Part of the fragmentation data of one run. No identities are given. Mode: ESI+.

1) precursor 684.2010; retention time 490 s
ProductMz,Relative intensity [%]
684.2020,100
429.0878,34
341.0179,22
355.0693,15
221.0835,6
281.0516,4
207.0322,3
266.9982,3
400.9844,3
147.0650,2
295.1022,1
489.0557,1
324.9861,1
475.0038,1
73.0483,1
445.1176,1
651.1501,1
415.0404,1
563.0746,1
682.0151,1

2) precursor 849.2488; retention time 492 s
ProductMz,Relative intensity [%]
849.2469,100
790.6144,43
666.6122,25
762.5932,19
184.0740,14
581.9589,9
791.6225,9
521.9537,8
535.9738,7
461.9472,7
595.9566,7
580.9447,5
520.9529,5
507.9212,5
790.4866,5
580.9678,4
567.9764,4
809.5992,4
460.9575,4
387.9659,3
327.9639,3
790.5573,3
642.0351,3
447.9828,3
610.0078,3
823.6847,3
808.5892,3
765.6002,3
326.9622,3
594.9871,3
401.0135,3
255.0005,3
550.0341,3
462.0135,3
314.9803,2
312.9891,2

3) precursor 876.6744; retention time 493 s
ProductMz,Relative intensity [%]
876.6799,100
184.0724,11
818.6590,5
789.6149,4
577.5194,2
603.5308,2
823.6712,1
693.5953,1
577.5400,1
817.6545,1
841.7116,1
788.6068,1
873.8751,1
579.5355,1
817.5349,1
817.5792,1

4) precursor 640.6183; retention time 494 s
ProductMz,Relative intensity [%]
640.6169,100
605.5479,79
622.6155,32
341.3041,30
339.2900,23
623.5370,8
282.2791,6
340.2890,6
313.2761,5
300.1802,3
250.1805,2
594.9542,2
318.3082,2
367.3159,1
623.5106,1
367.3294,1
623.5707,1
250.2616,1

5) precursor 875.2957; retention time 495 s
ProductMz,Relative intensity [%]
875.2967,100
788.6123,88
817.6462,25
184.0742,14
327.9653,10
816.6363,9
668.0748,8
652.0576,8
575.5009,8
787.5968,7
845.6354,7
595.9365,7
844.1389,6
764.5881,6
601.5116,6
815.6252,5
520.9351,5
269.9802,5
326.9699,5
271.0001,4
624.0402,4
793.4871,4
690.6367,4
640.5861,3
640.6136,3
602.5281,3
595.9186,3
580.9803,3
549.9957,3
535.9625,3
815.5065,3
787.6671,3
786.5809,3

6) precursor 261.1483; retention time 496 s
ProductMz,Relative intensity [%]
98.9764,100
140.0008,46
141.0421,44
201.0697,40
160.0346,23
159.0392,23
201.0557,16
160.0025,13
99.9771,13
99.9846,12
201.1238,11
158.9950,7
101.9510,6
177.0429,5
140.9997,2
141.0097,2
123.0743,2

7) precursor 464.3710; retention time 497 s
ProductMz,Relative intensity [%]
74.0982,100
447.1201,41
343.0187,36
431.0833,25
429.0847,22
447.0953,14
147.0660,13
381.2517,13
88.1128,11
281.0503,7
171.1366,4

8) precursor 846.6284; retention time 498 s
ProductMz,Relative intensity [%]
846.6331,100
788.6093,28
759.5730,15
535.0009,9
184.0725,9
787.5694,8
460.9436,6
581.0840,6
401.0228,4
609.0553,3
521.0814,3
446.9780,3
829.6284,3
474.9934,3
477.0016,3
460.9627,3
446.9321,3
684.6841,3
663.5530,3
787.5469,2
609.0790,2
460.9890,2
326.9780,2
521.0222,2
829.6853,2
520.9655,2
787.5984,2
534.9453,2
185.0738,1
611.0532,1
461.0222,1
580.9437,1
575.4896,1
252.9838,1
787.5311,1
661.5912,1

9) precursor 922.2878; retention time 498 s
ProductMz,Relative intensity [%]
922.2855,100
371.1012,27
355.0699,23
445.1174,14
429.0883,12
341.0184,8
281.0520,5
519.1361,4
266.9971,3
503.0974,3
297.0832,2
415.0367,1
221.0851,1
835.6166,1
207.0304,1
654.9363,1
593.1617,1
386.9658,1
223.0618,1
837.6909,1
594.9589,1
580.9474,1
324.9896,1
757.0165,1
591.4944,1
147.0658,1

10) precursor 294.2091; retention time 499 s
ProductMz,Relative intensity [%]
161.0982,100
221.1168,56
113.9536,48
203.0977,38
234.0526,38
277.2383,36
193.0970,31
100.1140,28
149.9543,27
174.0104,26
252.1388,22
192.0094,19
252.1709,18
157.0456,17
130.9798,16
277.1275,14
277.1487,14
266.2290,14
238.1594,13
234.0799,13
211.1607,12
203.1159,12
151.0521,10
145.9964,10
131.9451,10
277.2180,9
238.1344,9
203.1047,8
165.0478,7
165.0605,7
131.9670,6
124.0396,6
69.9651,5
277.1839,5
235.1695,4
131.9589,3

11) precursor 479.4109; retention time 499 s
ProductMz,Relative intensity [%]
88.1127,100
89.1162,23
88.0778,2

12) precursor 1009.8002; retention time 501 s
ProductMz,Relative intensity [%]
413.2651,100
619.5242,70
1009.8016,58
711.5641,2
992.7895,1
301.1412,1

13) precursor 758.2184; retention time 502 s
ProductMz,Relative intensity [%]
758.2197,100
281.0511,24
503.1054,17
429.0869,13
341.0179,12
184.0727,11
415.0373,8
355.0684,8
221.0835,5
147.0653,3
207.0323,3
326.9648,3
266.9992,1
295.1028,1
400.9838,1
474.9994,1
741.1885,1
755.8021,1
698.4980,1
324.9875,1
265.0188,1
369.1202,1

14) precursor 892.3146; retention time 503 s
ProductMz,Relative intensity [%]
520.9528,100
460.9520,68
534.9717,52
184.0736,49
326.9629,44
312.9877,43
446.9697,43
401.0158,43
595.0023,40
669.0660,36
252.9823,36
608.9911,33
581.0298,33
386.9681,30
506.9689,26
327.0337,25
535.0146,22
341.0180,22
594.9501,22
400.9797,20
372.9926,16
387.0412,15
579.5204,15
521.0300,14
267.0344,14
580.9702,13
834.6103,13
537.0219,13
297.0428,12
281.0527,12
461.0219,12
773.1879,11
254.9964,11
415.0685,11
462.9634,11
415.0458,10

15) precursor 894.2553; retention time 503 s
ProductMz,Relative intensity [%]
520.9514,100
386.9696,83
312.9827,83
326.9654,82
460.9491,79
522.9492,79
534.9778,76
327.0396,70
506.9721,70
462.9544,68
775.1860,66
520.9241,65
446.9710,65
372.9971,63
583.0403,62
536.9756,60
401.0170,57
580.9313,54
184.0729,51
582.9518,47
252.9799,47
402.9866,45
508.9646,45
643.0586,44
313.9861,43
671.0615,40
657.0046,37
388.9545,37
314.9845,36
580.9606,36
597.0079,36
461.0302,34
267.0380,34
474.9973,34
341.0191,33
521.9583,33

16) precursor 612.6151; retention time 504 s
ProductMz,Relative intensity [%]
339.2873,100
577.5229,84
313.2724,50
595.5278,43
264.2665,32
594.5938,22
357.0671,17
579.5394,16
577.4796,15
355.0763,14
520.9532,11
487.0583,8
221.0880,7
356.0583,2
311.2800,2

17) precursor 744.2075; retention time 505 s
ProductMz,Relative intensity [%]
744.2073,100
184.0726,18
281.0531,13
503.1069,11
341.0163,9
415.0304,8
670.5997,7
429.0742,6
355.0732,6
221.0768,5
207.0352,4
429.0982,3
295.1054,3
727.5526,3
670.6194,3
603.4960,2
326.9614,2
147.0707,2
503.0876,2
267.0004,2
355.0949,1
727.4308,1
684.4636,1
603.5272,1
265.0299,1

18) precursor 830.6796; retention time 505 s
ProductMz,Relative intensity [%]
184.0724,100
771.4877,24
647.5010,11
828.0168,9
689.6234,8
813.6583,8
772.5696,6
125.0053,4
185.0693,4
533.4210,3

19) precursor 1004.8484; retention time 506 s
ProductMz,Relative intensity [%]
391.2836,100
579.5317,60
1004.8391,24
149.0222,15
614.5697,15
279.1597,7
167.0345,4
408.3101,4
261.1476,4
597.5439,3
341.3041,2
113.1339,1
577.6836,1
390.0332,1
313.2737,1

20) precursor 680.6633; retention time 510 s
ProductMz,Relative intensity [%]
663.4491,100
680.6637,26
607.3908,24
551.3273,18
495.2659,15
439.2056,4
59.0639,3
383.1397,1
662.6437,1
661.3258,1
512.2622,1
383.3045,1
604.6017,1
645.5662,1

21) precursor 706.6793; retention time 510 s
ProductMz,Relative intensity [%]
706.6812,100
59.0634,9
629.5335,5
630.6119,4
671.5753,4
646.5466,3
591.5504,3
647.5433,3
184.0754,2
369.3488,2
590.4230,2
621.5362,2
689.5955,2
591.5728,1
264.2677,1
184.0902,1
688.6718,1
689.5372,1
413.2721,1
631.1436,1
587.5851,1
580.3543,1
337.2197,1
688.6266,1
454.2381,1
621.5074,1

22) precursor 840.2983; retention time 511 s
ProductMz,Relative intensity [%]
840.2966,100
100.1133,14
781.6167,4
780.6125,3
184.0725,2
656.6183,2
83.0873,1
657.6266,1
655.6184,1
837.6782,1
763.5023,1
782.5778,1
837.6119,1

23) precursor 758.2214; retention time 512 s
ProductMz,Relative intensity [%]
758.2176,100
503.1050,80
281.0501,65
429.0870,62
355.0691,41
341.0165,40
415.0351,38
221.0838,27
207.0321,15
147.0657,15
326.9650,14
295.1026,10
266.9984,9
741.1926,7
755.8022,6
475.0021,6
369.1219,5
400.9843,5
324.9860,4
265.0190,4
563.0717,3
73.0492,3
299.0612,3
445.1184,3
489.0533,2
519.1374,2
248.9876,2
223.0633,2
460.9503,2
149.0450,2
725.1577,2
184.0728,1
280.1633,1
225.0424,1
371.1005,1
399.0034,1

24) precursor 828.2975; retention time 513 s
ProductMz,Relative intensity [%]
828.2964,100
88.1138,40
184.0730,2
769.4700,1
645.4872,1
88.0779,1

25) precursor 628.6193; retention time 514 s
ProductMz,Relative intensity [%]
593.5500,100
341.3056,22
327.2901,21
611.5576,3
355.3229,1
313.2761,1

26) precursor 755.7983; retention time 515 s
ProductMz,Relative intensity [%]
668.6469,100
695.5190,75
88.1137,66
695.5542,46
453.3588,42
670.6222,38
132.1364,28
566.5190,28
468.3852,27
668.6854,21
369.3420,19
694.7940,17
397.3379,16
614.5764,16
579.5475,16
467.3655,14
696.4449,13
59.0629,13
580.5350,12
697.5759,9
670.5517,9
635.4934,8
341.3045,6
695.4843,4
673.6418,4
496.4326,4
482.3759,4
454.3596,4
370.3683,3
57.0687,2

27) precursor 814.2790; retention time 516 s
ProductMz,Relative intensity [%]
184.0733,100
814.2830,69
673.6371,12
74.0988,10
185.0765,7
812.0440,7
475.0073,5
124.9981,3
386.9652,3

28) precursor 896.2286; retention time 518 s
ProductMz,Relative intensity [%]
896.2308,100
372.9860,14
386.9645,11
446.9653,10
836.4865,6
400.9918,5
239.0034,5
779.6085,5
553.0079,5
551.4776,5
460.9410,5
327.0392,5
312.9847,4
253.0522,4
520.9600,4
838.6987,4
580.9517,4
432.9791,4
506.9626,4
184.0770,4
811.6043,4
388.9552,3
837.6734,3
447.0499,3
299.0116,3
327.0109,3
401.0142,3
448.9466,3
838.6326,3
312.9603,3
589.4810,3
521.0278,3
402.9716,3
701.0322,3
462.9543,2
492.9977,2

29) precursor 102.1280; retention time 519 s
ProductMz,Relative intensity [%]
102.1296,100
60.0844,41
60.0479,37
58.0672,6
74.0988,3
57.0720,1
53.0051,1
72.0831,1
84.0815,1
59.9012,1

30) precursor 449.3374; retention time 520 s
ProductMz,Relative intensity [%]
449.3363,100
59.0633,58
350.3432,3
88.1116,3
100.1199,1
366.1829,1

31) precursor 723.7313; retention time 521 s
ProductMz,Relative intensity [%]
663.5212,100
723.7286,71
323.2246,67
706.4993,25
88.1137,21
618.6167,13
379.2508,10
636.6350,7
663.4354,6
706.5269,6
370.3544,5
397.2632,5
551.3290,4
369.3441,4
607.3778,4
341.2335,4
607.5064,3
341.3011,2
580.3556,2
688.5687,2

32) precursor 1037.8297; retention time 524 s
ProductMz,Relative intensity [%]
413.2658,100
647.5571,84
1037.8323,75
1020.8232,1
645.4945,1

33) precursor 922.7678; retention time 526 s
ProductMz,Relative intensity [%]
922.7681,100
577.5173,12
615.4939,8
837.6854,6
835.6040,5
589.4750,5
871.7357,4
493.3901,3
537.0103,2
184.0745,2
467.3749,2
400.9988,2
747.6154,2
835.6362,2
887.7257,1
491.3792,1
609.9878,1
623.4928,1
565.0696,1
515.4079,1
521.9590,1
605.4789,1
587.4604,1
778.6103,1
339.2881,1
520.9799,1
432.9888,1
446.9699,1
595.9985,1
519.4036,1
581.9407,1
582.0317,1
447.9774,1
580.9509,1
460.9438,1
520.9501,1

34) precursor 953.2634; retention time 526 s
ProductMz,Relative intensity [%]
953.2676,100
475.0050,6
401.9849,5
918.7411,5
239.0061,5
326.9991,4
460.9459,4
329.1582,4
461.9554,4
372.9965,4
460.9826,4
575.5211,4
661.4878,4
281.0537,4
490.0617,4
386.9755,3
387.9713,3
521.9526,3
522.0240,3
550.0378,3
550.0136,2
489.0586,2
535.9918,2
522.9524,2
299.0041,2
240.0030,2
935.7475,2
462.0223,2
341.0143,2
866.6889,2
594.9543,2
221.0845,2
312.9923,2
400.9832,2
476.0042,2
520.9539,2

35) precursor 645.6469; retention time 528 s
ProductMz,Relative intensity [%]
610.5757,100
343.3123,19
342.3090,16
344.3139,10
341.3046,6
608.5682,6
609.5710,4
628.5870,3

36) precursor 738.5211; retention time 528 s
ProductMz,Relative intensity [%]
738.5121,100
678.5041,19
338.1999,14
412.2379,14
607.5656,10
720.5064,7
341.3054,4
114.0913,3
336.1850,3
622.4867,3
472.2508,3
454.2496,2
580.5273,2
696.4937,1
88.1146,1
633.6556,1
721.5217,1
607.5291,1
720.5368,1
651.6454,1
703.5529,1
114.0681,1
721.4844,1
394.2214,1
664.4932,1
89.1182,1
621.6411,1
348.3181,1
187.9871,1
622.4652,1

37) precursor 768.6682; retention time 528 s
ProductMz,Relative intensity [%]
768.6644,100
579.5339,46
495.4007,45
467.3713,43
708.5638,39
310.3095,18
184.0722,11
361.2749,11
751.5265,7
627.5303,7
523.4326,7
481.4172,6
750.5413,6
648.5630,5
709.5251,4
647.5516,4
690.5695,3
311.3142,3
751.6542,2
707.5349,2
361.2565,2
144.1035,2
382.2744,2
342.3041,2
341.2979,2
751.5586,2
715.4786,1
708.4850,1
102.0919,1
155.1045,1
593.5522,1
551.5001,1
109.1062,1
341.3152,1
734.5083,1

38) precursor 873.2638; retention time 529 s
ProductMz,Relative intensity [%]
873.2588,100
786.5965,22
59.0631,4
184.0747,3
856.7202,2
577.5441,1
643.5961,1
600.4979,1
599.4977,1
573.4817,1
784.0970,1
599.5280,1
576.4989,1
575.4861,1

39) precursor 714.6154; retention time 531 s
ProductMz,Relative intensity [%]
679.5848,100
88.1133,48
607.5666,18
341.3054,18
89.1163,13
413.3288,12
648.5605,10
267.2676,8
654.5686,7
608.5668,6
697.5582,4
607.5928,4
369.3488,4
88.0767,3
339.3002,2
712.3895,2
696.6777,2
640.8835,2
469.3471,1
607.5356,1
90.0880,1
551.4957,1
567.4312,1

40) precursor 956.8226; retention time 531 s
ProductMz,Relative intensity [%]
956.8294,100
644.5461,97
645.0490,42
663.5261,5
323.2274,3
921.7360,3
607.5721,3
460.9511,3
341.3095,2
446.9716,2
372.9878,2
386.9869,2
374.9929,2
239.0043,2
594.9341,2
579.5294,2
433.9903,1
903.7348,1
312.9862,1
577.5204,1
389.9631,1
642.4734,1
954.2523,1
939.7028,1
313.9846,1
520.9445,1
511.4113,1
642.4970,1
905.7359,1
401.0192,1
939.7166,1
240.0015,1
578.5201,1
253.0560,1
621.4948,1
603.5264,1

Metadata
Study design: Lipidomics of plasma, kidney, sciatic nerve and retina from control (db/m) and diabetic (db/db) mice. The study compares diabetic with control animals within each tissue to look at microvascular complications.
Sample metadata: run type: pooled QC
Project: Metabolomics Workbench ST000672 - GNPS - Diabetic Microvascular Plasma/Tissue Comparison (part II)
